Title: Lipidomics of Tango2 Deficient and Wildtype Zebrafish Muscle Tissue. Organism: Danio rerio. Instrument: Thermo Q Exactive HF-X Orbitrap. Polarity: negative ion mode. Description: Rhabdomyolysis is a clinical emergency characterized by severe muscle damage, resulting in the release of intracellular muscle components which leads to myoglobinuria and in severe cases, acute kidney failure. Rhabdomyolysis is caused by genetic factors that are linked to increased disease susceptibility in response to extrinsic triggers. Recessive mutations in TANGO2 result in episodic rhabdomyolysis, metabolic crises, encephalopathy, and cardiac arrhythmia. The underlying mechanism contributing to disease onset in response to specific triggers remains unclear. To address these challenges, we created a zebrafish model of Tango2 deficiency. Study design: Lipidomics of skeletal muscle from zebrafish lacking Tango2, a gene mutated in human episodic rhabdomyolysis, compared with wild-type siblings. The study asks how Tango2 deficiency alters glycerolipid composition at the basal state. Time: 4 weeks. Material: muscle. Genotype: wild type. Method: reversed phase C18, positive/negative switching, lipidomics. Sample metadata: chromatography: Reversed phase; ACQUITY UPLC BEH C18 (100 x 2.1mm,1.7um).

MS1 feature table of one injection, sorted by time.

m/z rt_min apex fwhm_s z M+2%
804.5785 10.70 8.0e8 10 1 14
854.5942 10.70 2.3e7 8 1 -
794.5739 10.70 8.7e6 6 1 -
281.2492 10.70 6.2e6 10 1 -
1614.1729 10.70 5.8e6 8 1 -
218.8738 10.70 4.9e6 16 - -
804.9903 10.70 3.4e6 10 1 -
744.5572 10.72 3.9e8 10 1 12
1564.1571 10.72 1.1e8 8 1 45
1590.1726 10.72 3.8e7 8 1 50
745.5071 10.72 5.0e6 11 - -
698.5146 10.72 4.5e6 15 - -
1555.1340 10.72 3.1e6 9 1 -
748.5310 10.76 8.2e7 6 1 -
536.5063 10.76 3.7e7 6 1 8
582.5120 10.76 3.6e7 6 1 7
736.5312 10.76 1.7e7 6 1 13
1508.1095 10.76 9.0e6 6 1 48
572.4828 10.76 4.9e6 8 1 26
814.5988 10.76 3.4e6 6 1 -
821.5672 10.76 3.0e6 13 1 -
762.5458 10.78 1.5e7 6 1 -
715.5784 10.78 1.3e7 5 1 -
775.5999 10.78 1.3e7 6 1 -
1534.1258 10.78 4.2e6 8 1 60
1544.1309 10.78 3.5e6 5 1 -
810.5681 10.80 7.0e7 6 1 14
784.5523 10.80 4.3e7 6 1 15
856.6099 10.80 3.3e7 8 1 16
796.5888 10.80 1.3e7 8 1 15
1570.1479 10.80 5.6e6 8 1 57
830.5944 10.82 2.4e8 13 1 15
1616.1869 10.82 9.4e6 13 1 53
1596.1634 10.82 5.2e6 6 1 52
863.5678 10.82 4.9e6 9 1 -
820.5621 10.82 3.8e6 6 - -
892.6099 10.82 3.2e6 6 1 25
770.5730 10.84 1.0e8 13 1 13
754.5419 10.84 4.6e6 19 1 -
792.5571 10.87 4.1e7 5 1 15
1552.1372 10.87 1.4e7 6 1 53
1528.1355 10.87 8.2e6 6 1 46
1502.1210 10.87 7.5e6 8 1 53
1578.1622 10.87 7.0e6 10 1 49
1527.1232 10.87 3.7e6 6 - -
766.5415 10.89 3.3e8 6 1 14
724.5309 10.89 8.0e6 8 1 -
1514.1203 10.89 8.0e6 6 1 -
1534.0892 10.89 7.2e6 5 1 72
690.5101 10.89 7.1e6 8 1 -
742.5417 10.91 2.1e8 15 1 -
716.5258 10.91 1.6e8 8 1 -
792.5793 10.91 5.2e7 8 1 -
732.5573 10.91 3.1e7 8 1 12
864.6152 10.91 2.2e7 6 1 17
1540.1370 10.91 1.3e7 6 1 47
1510.0877 10.91 9.2e6 5 1 54
1484.0729 10.91 6.3e6 6 1 91
1464.1036 10.91 4.0e6 5 1 -
1460.0740 10.91 3.7e6 6 1 59
1490.1209 10.93 1.2e7 6 1 43
1516.1355 10.93 1.2e7 8 1 43
1566.1660 10.93 4.7e6 8 1 44
818.5948 10.95 1.7e8 14 1 15
758.5729 10.95 7.6e7 14 1 12
853.6483 10.95 7.3e6 6 1 17
1593.1921 10.95 5.4e6 6 1 21
793.6261 10.95 5.4e6 5 1 20
840.6141 10.95 3.6e6 8 1 -
880.6098 10.97 1.2e7 7 1 -
1034.6888 10.99 1.0e7 6 1 25
574.5221 10.99 8.1e6 5 1 -
620.5277 10.99 7.9e6 7 1 -
581.5282 10.99 4.8e6 13 1 -
800.5641 10.99 3.9e6 7 - -
801.5676 10.99 3.6e6 7 - -
974.6677 10.99 3.6e6 6 1 -
774.5468 11.01 3.4e8 6 1 -
1548.1416 11.01 9.5e6 9 1 -
596.5278 11.01 6.4e6 6 1 -
538.5222 11.01 5.9e6 6 1 -
584.5276 11.01 5.9e6 6 1 -
550.5221 11.01 5.7e6 6 1 -
842.5344 11.01 4.6e6 6 1 -
1534.1240 11.01 3.4e6 6 1 72
1519.0954 11.03 7.7e6 6 1 -
763.5491 11.03 4.8e6 14 1 -
686.5153 11.03 4.6e6 13 1 -
1522.1249 11.03 4.0e6 8 1 73
750.5468 11.05 1.9e7 6 1 -
810.5306 11.05 3.2e6 18 - -
1281.8078 11.05 3.1e6 6 1 29
439.4167 11.07 9.9e6 8 1 -
788.5862 11.07 6.7e6 6 1 -
712.5310 11.07 4.1e6 15 - -
728.5622 11.07 4.0e6 6 1 -
776.5621 11.14 9.6e7 8 1 -
730.5422 11.14 3.5e7 15 - -
792.5571 11.16 1.5e8 6 1 -
790.6000 11.16 5.5e7 6 1 11
764.5861 11.16 1.4e7 8 1 14
704.5620 11.16 8.8e6 8 1 10
816.6150 11.16 8.6e6 8 1 -
840.6158 11.16 6.6e6 6 1 -
904.6211 11.16 6.1e6 6 1 -
1538.1567 11.16 4.6e6 6 1 67
860.5453 11.16 3.1e6 6 1 -
730.5790 11.18 2.9e7 6 1 11
906.6264 11.18 6.7e6 8 1 27
756.5969 11.18 5.4e6 6 1 -
836.5456 11.18 5.0e6 39 1 -
801.5763 11.18 3.7e6 8 - -
1514.1563 11.18 3.0e6 5 1 -
768.5573 11.20 7.2e7 8 1 -
844.6104 11.20 1.3e7 9 1 24
784.5890 11.20 5.7e6 9 1 14
878.6040 11.22 9.0e6 6 1 22
788.6267 11.22 4.7e6 6 1 -
780.5570 11.24 1.1e7 6 1 -
756.5578 11.24 7.1e6 17 - -
633.6212 11.24 4.0e6 9 1 14
789.5676 11.24 3.5e6 14 - -
750.5467 11.26 8.7e7 6 1 13
888.6266 11.26 2.0e7 6 1 19
731.5458 11.26 1.5e7 8 - -
764.5618 11.29 5.5e6 8 1 -
1295.8250 11.29 4.0e6 6 1 26
674.5154 11.29 3.1e6 6 1 -
700.5309 11.31 4.8e7 8 1 13
798.5682 11.31 1.0e7 8 1 -
900.6376 11.31 3.3e6 6 1 -
862.6109 11.33 9.5e6 6 1 22
844.5878 11.33 3.2e6 4 - -
712.5311 11.35 7.0e6 6 1 -
788.5635 11.35 6.0e6 14 - -
858.6257 11.37 3.3e7 9 1 15
798.6049 11.37 1.4e7 9 1 13
818.5711 11.37 1.3e7 5 1 23
806.5944 11.39 1.1e8 6 1 12
746.5729 11.39 5.6e7 6 1 13
782.5732 11.39 1.2e7 9 1 -
804.6182 11.39 5.1e6 6 1 -
757.5610 11.39 3.6e6 15 - -
1646.2351 11.39 3.5e6 6 1 48
744.5945 11.39 3.2e6 5 - -
832.6101 11.41 3.9e8 8 1 15
772.5885 11.41 1.9e8 8 1 14
1620.2192 11.41 2.7e7 6 1 58
1594.2033 11.41 1.6e7 6 1 50
849.6001 11.41 4.0e6 10 1 13
900.5969 11.41 3.6e6 9 1 -
726.5466 11.44 2.0e7 15 1 14
769.6253 11.44 1.5e7 8 - -
829.6469 11.44 1.4e7 8 1 17
802.6437 11.44 7.1e6 13 - -
822.5804 11.44 6.4e6 10 1 43
802.5784 11.46 4.5e6 8 - -
1591.2454 11.46 3.1e6 6 1 -
884.6421 11.48 6.2e6 8 1 23
838.5981 11.48 6.0e6 8 1 -
1036.7041 11.48 4.9e6 6 1 -
1600.1929 11.48 4.9e6 6 1 57
812.5839 11.50 1.0e8 6 1 14
803.6308 11.50 4.4e7 8 1 11
743.6097 11.50 4.1e7 8 1 12
855.6626 11.50 2.0e7 6 1 18
688.5306 11.50 3.3e6 6 1 -
776.5625 11.52 3.6e7 8 1 -
795.6410 11.52 1.8e7 6 1 15
770.6209 11.52 1.8e7 8 1 -
610.5433 11.52 1.4e7 6 1 7
564.5377 11.52 1.0e7 8 1 -
715.5498 11.52 7.0e6 21 - -
892.6201 11.52 3.8e6 6 1 -
816.6233 11.52 3.4e6 8 1 -
770.5737 11.56 2.5e7 8 1 -
1052.6911 11.56 3.3e6 6 1 56
1062.7204 11.58 9.9e7 6 1 26
1002.6989 11.58 3.0e7 6 1 25
794.5730 11.58 1.1e7 8 1 37
1762.2775 11.58 7.1e6 7 1 73
744.5573 11.61 2.6e8 7 1 12
718.5413 11.61 1.0e7 7 1 11
1490.1207 11.61 6.8e6 7 1 48
760.5882 11.61 5.5e6 8 1 16
821.6142 11.61 5.3e6 14 - -
812.5449 11.63 5.9e6 8 1 15
876.6250 11.63 3.8e6 8 1 -
714.5466 11.65 1.5e7 22 - -
867.6624 11.65 1.4e7 7 1 20
807.6416 11.65 1.1e7 7 1 18
844.6668 11.65 4.8e6 13 - -
910.6575 11.65 3.1e6 13 1 20
688.5901 11.67 4.0e6 7 1 -
802.5787 11.69 7.4e6 6 1 -
817.6475 11.71 2.9e7 8 1 15
757.6253 11.71 2.8e7 8 1 12
609.5593 11.71 9.4e6 9 1 7
781.6255 11.71 9.1e6 7 1 -
875.6884 11.71 3.9e6 7 1 16
